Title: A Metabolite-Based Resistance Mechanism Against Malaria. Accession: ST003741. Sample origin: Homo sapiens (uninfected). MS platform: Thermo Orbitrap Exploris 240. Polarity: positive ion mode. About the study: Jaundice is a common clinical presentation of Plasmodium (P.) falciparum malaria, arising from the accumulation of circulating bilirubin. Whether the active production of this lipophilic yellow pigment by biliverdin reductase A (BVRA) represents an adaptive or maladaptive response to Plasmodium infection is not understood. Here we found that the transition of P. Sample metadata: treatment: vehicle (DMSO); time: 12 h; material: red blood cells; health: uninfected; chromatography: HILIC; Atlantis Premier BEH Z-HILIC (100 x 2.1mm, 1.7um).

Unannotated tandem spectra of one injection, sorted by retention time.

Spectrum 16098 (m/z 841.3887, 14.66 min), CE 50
{"mz_array": [417.217, 423.192, 438.607, 445.212, 454.215, 466.276, 467.190, 524.249, 536.285, 538.225, 546.262, 553.310, 554.295, 564.300, 592.313, 607.351, 627.344, 637.310, 654.355, 655.364, 708.350, 729.397, 750.414, 767.439, 772.427, 772.925, 795.414, 820.486], "intensity_array": [15, 12, 13, 27, 15, 33, 37, 16, 19, 32, 19, 47, 33, 16, 16, 25, 18, 17, 95, 28, 24, 19, 20, 100, 32, 38, 36, 28]}

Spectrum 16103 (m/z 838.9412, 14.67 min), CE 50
{"mz_array": [110.072, 120.080, 129.102, 136.075], "intensity_array": [100, 46, 46, 36]}

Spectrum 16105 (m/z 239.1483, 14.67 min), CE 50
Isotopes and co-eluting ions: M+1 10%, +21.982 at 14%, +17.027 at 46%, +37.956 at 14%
{"mz_array": [89.060], "intensity_array": [100]}

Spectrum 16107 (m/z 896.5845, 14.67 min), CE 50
{"mz_array": [405.138, 423.247, 432.826, 447.967, 568.422, 582.247, 621.354, 628.153, 656.061, 658.746, 724.782, 744.342, 825.442, 827.369, 843.390, 875.227, 886.800], "intensity_array": [64, 85, 94, 79, 76, 64, 74, 68, 95, 72, 82, 90, 100, 77, 86, 86, 79]}

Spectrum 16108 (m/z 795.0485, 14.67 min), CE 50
{"mz_array": [439.617, 444.442, 448.401, 450.594, 463.249, 484.054, 513.969, 518.530, 565.147, 703.340, 764.411, 764.856], "intensity_array": [100, 70, 74, 89, 96, 73, 84, 81, 85, 89, 87, 87]}

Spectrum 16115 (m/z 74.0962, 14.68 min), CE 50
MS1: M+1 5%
{"mz_array": [46.065, 74.096], "intensity_array": [11, 100]}

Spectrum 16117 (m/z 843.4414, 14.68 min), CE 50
{"mz_array": [435.328, 451.391, 672.380], "intensity_array": [88, 94, 100]}

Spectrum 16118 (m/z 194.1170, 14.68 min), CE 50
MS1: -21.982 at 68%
{"mz_array": [58.065, 107.049, 135.044, 194.117], "intensity_array": [32, 24, 100, 53]}

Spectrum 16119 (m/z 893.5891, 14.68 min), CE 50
{"mz_array": [476.563, 735.216], "intensity_array": [99, 100]}

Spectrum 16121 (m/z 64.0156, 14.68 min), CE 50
{"mz_array": [50.525, 59.423], "intensity_array": [99, 100]}

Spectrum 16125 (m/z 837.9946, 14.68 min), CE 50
{"mz_array": [110.071, 138.071, 154.810, 239.254], "intensity_array": [100, 61, 59, 67]}

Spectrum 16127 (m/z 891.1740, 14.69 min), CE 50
{"mz_array": [441.188, 453.226, 467.188, 476.259, 481.216, 484.292, 497.218, 528.240, 536.270, 553.312, 554.286, 581.831, 583.307, 592.314, 637.330, 654.360, 655.364, 656.868, 737.406, 749.444, 750.439, 754.398, 758.419, 767.445, 768.439, 791.410, 820.505, 850.469], "intensity_array": [21, 21, 41, 22, 23, 35, 27, 33, 24, 50, 23, 24, 26, 27, 30, 100, 56, 28, 29, 34, 33, 26, 24, 98, 38, 32, 27, 32]}

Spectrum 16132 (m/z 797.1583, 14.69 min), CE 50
{"mz_array": [467.187, 512.272, 528.258, 538.227, 553.306, 554.306, 595.332, 621.346, 637.341, 654.361, 655.356, 656.369, 661.339, 749.432, 767.447, 768.441, 772.414], "intensity_array": [42, 29, 31, 33, 58, 25, 23, 39, 46, 80, 33, 45, 27, 75, 100, 35, 36]}

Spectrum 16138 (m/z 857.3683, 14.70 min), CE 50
{"mz_array": [415.926, 443.247, 470.971, 479.128, 502.086, 539.043, 555.173, 560.086, 605.828, 609.325, 681.669, 693.919, 736.941, 738.070, 854.043], "intensity_array": [95, 93, 89, 100, 90, 82, 82, 77, 80, 79, 85, 85, 93, 86, 96]}

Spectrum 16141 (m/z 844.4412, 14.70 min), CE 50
{"mz_array": [584.263, 716.428], "intensity_array": [94, 100]}

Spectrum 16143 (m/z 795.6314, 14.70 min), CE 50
{"mz_array": [110.071, 223.889, 262.819, 327.124, 660.607], "intensity_array": [100, 74, 62, 61, 73]}

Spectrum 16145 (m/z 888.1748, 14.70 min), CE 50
{"mz_array": [110.072, 129.102, 222.915, 786.359], "intensity_array": [100, 58, 28, 31]}

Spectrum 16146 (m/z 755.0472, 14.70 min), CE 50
{"mz_array": [115.148, 179.111, 385.741, 659.565], "intensity_array": [93, 92, 90, 100]}

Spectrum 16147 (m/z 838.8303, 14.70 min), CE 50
{"mz_array": [87.797, 110.071, 120.081, 146.248, 150.360], "intensity_array": [29, 100, 32, 26, 22]}

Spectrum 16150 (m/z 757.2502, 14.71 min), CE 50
{"mz_array": [493.257, 656.561, 663.665], "intensity_array": [89, 96, 100]}

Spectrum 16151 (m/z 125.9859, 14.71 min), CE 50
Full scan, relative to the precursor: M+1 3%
{"mz_array": [48.134, 50.418, 51.808, 73.703, 75.443, 84.960, 108.045], "intensity_array": [41, 35, 38, 32, 34, 58, 100]}

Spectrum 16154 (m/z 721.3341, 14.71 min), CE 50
{"mz_array": [550.927, 575.725, 719.342], "intensity_array": [57, 59, 100]}

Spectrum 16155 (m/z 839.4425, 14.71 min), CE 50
{"mz_array": [110.071, 120.081, 129.102], "intensity_array": [100, 30, 38]}

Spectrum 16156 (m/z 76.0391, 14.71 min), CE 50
{"mz_array": [63.457, 76.039], "intensity_array": [72, 100]}

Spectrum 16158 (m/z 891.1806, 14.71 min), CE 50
{"mz_array": [400.161, 445.209, 467.188, 484.290, 518.274, 524.246, 538.221, 546.262, 553.311, 554.307, 593.327, 636.841, 637.340, 654.358, 655.374, 693.387, 714.399, 727.405, 728.398, 750.439, 767.438, 772.420, 774.427, 780.447, 807.415, 820.483, 835.460, 856.454, 866.506], "intensity_array": [27, 36, 30, 25, 23, 27, 24, 30, 44, 27, 23, 19, 36, 100, 27, 23, 20, 21, 17, 26, 93, 25, 19, 21, 29, 39, 23, 22, 36]}

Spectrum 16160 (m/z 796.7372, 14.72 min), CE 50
{"mz_array": [553.309, 577.321, 654.362, 737.401, 767.448], "intensity_array": [75, 39, 100, 50, 72]}

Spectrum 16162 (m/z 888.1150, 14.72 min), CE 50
{"mz_array": [425.585, 430.713, 483.699, 486.353, 493.700, 511.541, 531.597, 550.430, 558.293, 562.567, 576.008, 637.458, 642.584, 734.619, 783.414, 796.654, 802.940, 824.118], "intensity_array": [88, 77, 82, 79, 91, 63, 74, 81, 72, 94, 72, 76, 84, 75, 94, 82, 100, 77]}

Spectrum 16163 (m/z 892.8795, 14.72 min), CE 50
{"mz_array": [893.424, 980.027, 1169.613, 1193.282, 1682.736, 1751.218, 3331.119, 4383.150], "intensity_array": [100, 98, 82, 87, 73, 76, 93, 77]}

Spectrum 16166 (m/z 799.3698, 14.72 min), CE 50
{"mz_array": [499.977, 533.952, 654.363, 799.372], "intensity_array": [47, 53, 100, 69]}

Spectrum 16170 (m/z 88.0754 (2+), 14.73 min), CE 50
{"mz_array": [43.018, 70.065, 88.076, 110.398], "intensity_array": [18, 48, 100, 9]}

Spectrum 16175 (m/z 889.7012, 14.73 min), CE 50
{"mz_array": [577.409], "intensity_array": [100]}

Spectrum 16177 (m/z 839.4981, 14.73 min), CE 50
{"mz_array": [110.072, 114.018, 120.081, 129.103, 689.447, 690.351, 832.693], "intensity_array": [100, 31, 45, 42, 30, 31, 37]}

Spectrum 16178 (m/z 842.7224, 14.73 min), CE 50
{"mz_array": [413.253, 753.411], "intensity_array": [83, 100]}

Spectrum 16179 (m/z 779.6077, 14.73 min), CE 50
{"mz_array": [407.614, 460.286, 462.480, 530.127, 530.858, 532.791, 579.857, 590.202, 628.370, 685.095, 697.805, 702.710], "intensity_array": [92, 81, 84, 77, 81, 82, 74, 79, 100, 77, 89, 84]}

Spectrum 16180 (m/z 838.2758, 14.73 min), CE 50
{"mz_array": [110.071, 120.082, 290.360, 392.167, 620.001, 819.966], "intensity_array": [100, 46, 58, 45, 51, 51]}

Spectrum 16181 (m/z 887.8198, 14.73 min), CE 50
{"mz_array": [110.071, 115.863, 129.103, 556.888], "intensity_array": [100, 40, 49, 41]}

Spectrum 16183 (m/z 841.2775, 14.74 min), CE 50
{"mz_array": [417.217, 441.189, 466.281, 467.189, 524.240, 527.796, 528.237, 538.226, 546.262, 553.312, 554.283, 593.315, 607.340, 621.346, 637.324, 654.357, 655.359, 656.366, 656.870, 680.368, 726.383, 728.396, 749.447, 750.441, 759.906, 767.443, 768.434, 769.430, 772.428, 772.925, 791.411, 807.426, 813.411, 820.475], "intensity_array": [20, 21, 28, 40, 22, 24, 24, 24, 20, 43, 26, 22, 21, 41, 31, 100, 41, 26, 21, 21, 20, 22, 22, 28, 21, 98, 48, 23, 32, 24, 21, 25, 27, 41]}

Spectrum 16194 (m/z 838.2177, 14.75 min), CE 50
{"mz_array": [110.071, 127.940, 206.260, 229.026, 393.458, 521.993], "intensity_array": [97, 82, 84, 81, 95, 100]}

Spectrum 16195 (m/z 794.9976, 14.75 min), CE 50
{"mz_array": [420.094, 447.824, 493.398, 595.020, 673.292, 723.923], "intensity_array": [76, 69, 100, 75, 82, 84]}

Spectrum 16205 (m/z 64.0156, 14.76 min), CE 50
{"mz_array": [47.644, 48.387], "intensity_array": [82, 100]}
